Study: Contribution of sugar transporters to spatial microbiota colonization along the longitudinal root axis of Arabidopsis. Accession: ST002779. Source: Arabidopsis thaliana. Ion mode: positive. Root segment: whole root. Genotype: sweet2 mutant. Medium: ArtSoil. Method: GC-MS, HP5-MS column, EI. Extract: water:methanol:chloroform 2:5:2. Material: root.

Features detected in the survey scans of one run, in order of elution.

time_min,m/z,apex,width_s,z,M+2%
23.52,394.4,1.2e4,2,1,10
23.52,97.0,6.6e3,3,-,-
23.52,105.0,5.9e3,3,-,-
23.52,107.1,5.3e3,2,-,-
23.52,93.0,5.0e3,2,-,-
23.52,213.1,4.4e3,2,-,-
23.52,109.1,4.1e3,3,-,-
23.52,143.1,4.0e3,3,-,-
23.52,130.0,3.4e3,3,-,-
23.52,157.0,3.3e3,3,-,-
23.52,211.0,2.4e3,3,-,-
23.52,137.0,2.3e3,3,-,-
23.52,132.0,2.3e3,3,-,-
23.52,185.1,2.1e3,2,-,-
23.52,169.0,2.1e3,4,-,-
23.52,241.1,2.0e3,2,-,-
23.52,144.0,2.0e3,2,-,-
23.52,227.1,2.0e3,2,-,-
23.52,344.1,1.8e3,3,-,-
23.52,469.4,1.8e3,2,1,24
23.52,228.1,1.7e3,2,-,-
23.52,255.2,1.4e4,2,1,21
23.52,484.4,1.0e4,2,1,15
23.52,119.0,6.5e3,3,-,-
23.52,145.1,5.9e3,2,-,-
23.52,91.0,4.7e3,3,-,-
23.52,351.3,4.1e3,2,-,-
23.52,199.1,2.1e3,2,-,-
23.52,160.1,2.0e3,2,-,-
23.52,243.1,1.9e3,3,-,-
23.52,187.0,1.9e3,2,-,-
23.52,108.0,1.7e3,3,-,-
23.53,379.3,4.2e3,2,-,-
23.53,271.1,2.8e3,2,1,-
23.53,155.1,2.5e3,3,-,-
23.53,352.3,1.8e3,2,-,-
23.67,129.0,5.9e3,3,-,-
23.67,306.1,1.7e3,2,-,-
23.67,450.2,9.5e3,2,1,24
23.67,321.1,7.9e3,2,1,-
23.67,218.1,6.6e3,3,-,-
23.67,243.1,3.8e3,2,-,-
23.67,319.1,2.0e3,3,-,-
23.67,245.0,1.8e3,3,-,-
23.68,361.2,9.7e3,2,1,18
23.68,394.2,6.8e3,2,-,-
23.68,169.0,4.6e3,3,-,-
23.68,271.1,4.1e3,3,1,25
23.68,205.0,3.8e3,5,-,-
23.68,395.1,3.1e3,2,1,-
23.68,231.0,2.0e3,3,-,-
23.68,320.1,2.0e3,2,-,-
23.68,262.0,1.7e3,3,-,-
23.68,233.0,1.6e3,3,-,-
23.68,232.0,5.7e3,3,-,-
23.68,204.1,5.0e3,3,-,-
23.68,305.1,2.6e3,3,-,-
23.68,219.0,3.8e3,4,1,-
23.70,145.0,1.8e3,4,-,-
23.70,369.1,7.3e3,2,1,25
23.70,401.0,4.0e3,2,-,-
23.70,279.0,2.1e3,3,-,-
23.70,339.0,1.8e3,3,-,-
23.71,341.0,1.2e4,3,1,-
23.71,295.1,1.2e4,2,1,25
23.71,503.1,8.6e3,2,1,-
23.71,431.1,6.9e3,3,1,15
23.71,505.1,3.8e3,2,1,13
23.71,325.0,2.6e3,4,-,-
23.71,416.0,1.7e3,3,-,-
23.71,282.0,1.2e4,3,-,-
23.71,415.0,3.6e3,3,-,-
23.71,206.0,1.9e3,4,-,-
23.71,266.0,1.7e3,5,-,-
23.92,178.1,3.1e3,3,-,-
23.92,89.0,2.9e3,3,-,-
23.92,67.1,1.2e4,2,-,-
23.92,132.0,9.2e3,2,-,-
23.92,122.1,8.2e3,2,-,-
23.92,106.1,8.0e3,2,-,-
23.92,110.1,5.3e3,2,-,-
23.92,274.2,5.2e3,2,-,-
23.92,235.2,4.7e3,2,-,-
23.92,156.1,4.4e3,3,-,-
23.92,234.2,3.9e3,2,-,-
23.92,186.0,3.3e3,2,-,-
23.92,142.0,3.2e3,2,-,-
23.92,128.1,3.2e3,3,-,-
23.92,80.0,3.0e3,3,-,-
23.92,190.1,2.6e3,3,-,-
23.92,188.1,2.6e3,2,-,-
23.92,170.1,1.9e3,3,-,-
23.92,194.0,1.8e3,4,-,-
23.92,68.0,1.7e3,3,-,-
23.92,212.1,1.7e3,3,-,-
23.92,236.1,1.6e3,2,-,-
23.92,123.1,1.4e4,2,1,-
23.92,97.1,1.4e4,2,1,-
23.92,146.1,1.4e4,2,-,-
23.92,175.1,1.3e4,2,1,-
23.92,215.2,1.3e4,2,-,-
23.92,155.1,1.3e4,2,-,-
23.92,177.1,1.2e4,3,-,-
23.92,83.1,1.2e4,3,-,-
23.92,157.1,1.0e4,3,-,-
23.92,329.3,1.0e4,2,1,-
23.92,199.1,1.0e4,2,-,-
23.92,137.1,1.0e4,2,-,-
23.92,303.3,9.2e3,2,1,-
23.92,134.1,8.8e3,2,-,-
23.92,108.1,7.9e3,2,-,-
23.92,125.1,7.8e3,3,-,-
23.92,158.1,7.7e3,2,-,-
23.92,162.1,7.6e3,2,-,-
23.92,261.2,7.6e3,2,1,12
23.92,144.1,7.6e3,2,-,-
23.92,245.2,7.6e3,2,-,-
23.92,247.2,7.5e3,2,1,-
23.92,229.2,7.4e3,2,-,-
23.92,174.1,7.3e3,2,-,-
23.92,185.1,7.1e3,2,-,-
23.92,214.1,6.3e3,2,-,-
23.92,221.2,6.1e3,3,1,26
23.92,115.0,6.0e3,3,-,-
23.92,169.1,5.9e3,3,-,-
23.92,94.0,5.6e3,2,-,-
23.92,302.2,5.5e3,2,-,-
23.92,227.1,5.4e3,2,-,-
23.92,368.3,5.4e3,2,1,27
23.92,179.1,5.3e3,2,-,-
23.92,231.2,5.3e3,2,-,-
23.92,233.2,5.2e3,2,-,-
23.92,118.0,5.0e3,2,-,-
23.92,241.1,4.9e3,3,-,-
23.92,139.1,4.8e3,2,-,-
23.92,205.1,4.6e3,3,-,-
23.92,92.1,4.5e3,2,-,-
23.92,183.1,4.2e3,2,-,-
23.92,301.2,3.1e3,2,-,-
23.92,202.1,2.6e3,2,-,-
23.92,84.1,2.5e3,3,-,-
23.92,339.2,2.5e3,2,-,-
23.92,230.1,2.2e3,2,-,-
23.92,153.1,2.2e3,3,-,-
23.92,167.0,2.2e3,3,-,-
23.92,250.1,2.2e3,3,-,-
23.92,61.0,2.1e3,3,-,-
23.92,284.1,2.1e3,3,-,-
23.92,138.1,2.0e3,3,-,-
23.92,297.1,2.0e3,2,-,-
23.92,232.1,1.9e3,4,-,-
23.92,271.1,1.8e3,3,-,-
23.93,117.1,1.2e4,2,-,-
23.93,189.1,1.0e4,2,-,-
23.93,355.3,1.0e4,3,-,-
23.93,201.1,9.5e3,2,-,-
23.93,171.1,8.2e3,2,-,-
23.93,259.2,7.6e3,2,1,-
23.93,187.1,7.0e3,2,-,-
23.93,354.3,6.7e3,2,-,-
23.93,99.1,6.7e3,2,1,-
23.93,197.1,6.2e3,3,-,-
23.93,136.1,6.1e3,2,-,-
23.93,287.2,5.8e3,2,-,-
23.93,273.2,5.5e3,2,-,-
23.93,228.2,5.1e3,2,-,-
23.93,181.1,4.7e3,2,-,-
23.93,196.1,4.7e3,2,-,-
23.93,288.3,4.6e3,2,-,-
23.93,195.0,4.6e3,3,-,-
23.93,219.1,4.6e3,3,-,-
23.93,172.1,4.4e3,2,-,-
23.93,200.1,4.4e3,2,-,-
23.93,204.1,4.3e3,3,-,-
23.93,395.4,4.1e3,2,-,-
23.93,367.3,4.1e3,2,-,-
23.93,141.1,4.1e3,2,-,-
23.93,216.1,3.7e3,2,-,-
23.93,353.3,3.6e3,2,-,-
23.93,116.0,3.3e3,3,-,-
23.93,484.4,3.2e3,2,-,-
23.93,101.0,3.2e3,3,-,-
23.93,182.1,3.0e3,2,-,-
23.93,345.2,2.8e3,2,-,-
23.93,289.2,2.6e3,2,-,-
23.93,211.1,2.5e3,3,-,-
23.93,104.0,2.5e3,3,-,-
23.93,246.1,2.3e3,2,-,-
23.93,485.4,2.1e3,2,-,-
23.93,168.1,2.0e3,2,-,-
23.93,242.1,1.9e3,2,-,-
23.93,198.1,1.9e3,3,-,-
23.93,299.1,1.6e3,4,-,-
23.93,291.1,1.6e3,3,-,-
23.93,180.0,1.6e3,3,-,-
23.93,152.0,1.6e3,3,-,-
23.93,203.1,1.4e4,2,-,-
23.93,239.1,2.7e3,3,-,-
23.93,70.1,2.7e3,4,-,-
23.93,315.1,2.4e3,4,-,-
23.93,251.0,2.3e3,3,-,-
23.93,243.1,2.2e3,3,-,-
23.93,166.0,1.9e3,2,-,-
23.93,154.0,1.8e3,4,-,-
23.93,313.1,1.7e3,4,-,-
24.35,156.1,1.6e3,2,-,-
24.37,221.1,7.7e3,10,1,21
24.38,356.0,2.5e3,11,-,-
24.38,429.1,4.6e3,10,-,-
24.38,295.1,2.7e3,9,-,-
24.40,355.1,6.8e3,11,-,-
24.42,430.1,2.3e3,10,-,-
24.43,357.0,2.4e3,8,-,-
24.44,503.1,1.6e3,10,-,-
24.54,361.1,2.1e3,3,-,-
24.56,575.2,2.2e3,5,-,-
24.59,111.1,1.6e3,2,-,-
24.67,157.0,3.0e3,4,-,-
24.67,279.0,1.7e3,3,-,-
24.67,431.1,5.0e3,3,1,-
24.67,415.0,3.3e3,3,1,-
24.67,170.0,2.0e3,3,-,-
24.67,215.0,1.7e3,4,-,-
24.68,342.0,3.3e3,4,-,-
24.68,401.0,2.5e3,3,-,-
24.68,370.1,1.9e3,3,-,-
24.68,284.0,1.7e3,5,-,-
24.68,271.1,1.0e4,3,1,20
24.68,295.1,8.6e3,3,1,25
24.68,503.1,5.6e3,3,-,-
24.68,369.1,4.5e3,3,-,-
24.68,189.0,3.9e3,4,-,-
24.68,155.0,2.6e3,3,-,-
24.68,130.0,2.6e3,5,-,-
24.68,143.0,2.6e3,4,-,-
24.68,244.1,2.3e3,3,-,-
24.68,268.0,2.1e3,5,-,-
24.68,333.1,2.0e3,4,-,-
24.68,145.0,1.9e3,4,-,-
24.68,171.0,1.8e3,3,1,-
24.68,161.0,1.6e3,4,-,-
24.68,129.0,1.2e4,3,-,-
24.68,169.0,1.0e4,3,-,-
24.68,103.0,9.5e3,3,-,-
24.68,243.1,7.2e3,3,-,-
24.68,231.1,3.4e3,3,-,-
24.68,504.1,3.3e3,3,-,-
24.68,230.1,3.1e3,3,-,-
24.68,320.1,2.9e3,3,-,-
24.68,245.0,2.8e3,3,-,-
24.68,505.1,2.3e3,3,1,-
24.68,229.1,2.2e3,3,-,-
24.69,451.2,1.1e4,3,1,23
24.69,205.1,9.0e3,3,-,-
24.69,319.1,5.1e3,3,-,-
24.69,117.0,4.6e3,5,-,-
24.69,206.1,4.0e3,4,-,-
24.69,305.1,2.8e3,4,-,-
24.69,203.1,2.4e3,4,-,-
24.69,259.0,1.9e3,3,-,-
24.69,317.1,1.8e3,3,-,-
24.69,291.1,1.8e3,2,-,-
24.69,257.0,3.1e3,3,1,-
24.69,232.0,1.7e3,5,-,-
24.69,190.0,1.6e3,5,-,-
24.69,306.1,1.6e3,3,-,-
24.69,332.0,2.6e3,5,-,-
24.69,156.0,2.3e3,32,-,-
24.95,71.1,4.7e3,4,-,-
24.95,192.0,3.1e3,5,-,-
24.95,237.0,1.9e3,3,-,-
24.95,236.1,4.4e3,3,-,-
24.95,488.4,2.4e3,3,-,-
24.95,219.1,5.5e3,3,1,-
24.95,179.0,4.2e3,3,-,-
24.95,85.1,3.5e3,5,-,-
24.96,238.0,2.7e3,3,-,-
25.48,129.0,6.7e3,8,-,-
25.48,385.3,2.1e3,6,-,-
25.49,145.0,2.0e3,8,-,-
25.49,313.1,1.7e3,10,-,-
25.84,222.0,4.4e3,4,-,-
25.84,357.1,3.8e3,4,1,-
25.84,295.1,6.4e3,4,1,26
25.84,223.0,3.2e3,4,-,-
25.84,369.1,3.0e3,4,-,-
25.84,503.1,3.7e3,3,-,-
25.84,415.0,2.5e3,5,-,-
25.84,504.1,2.2e3,3,-,-
25.85,431.1,3.2e3,4,1,16
25.85,429.1,9.7e3,4,-,-
25.85,356.1,6.0e3,4,-,-
25.85,400.9,1.9e3,5,1,-
25.85,430.1,4.6e3,4,-,-
25.94,316.2,5.8e3,3,-,-
25.94,175.1,3.3e3,5,-,-
26.19,165.0,1.7e3,19,-,-
26.57,219.0,2.4e3,4,-,-
26.57,576.4,1.6e3,3,-,-
26.68,183.1,1.7e3,4,-,-
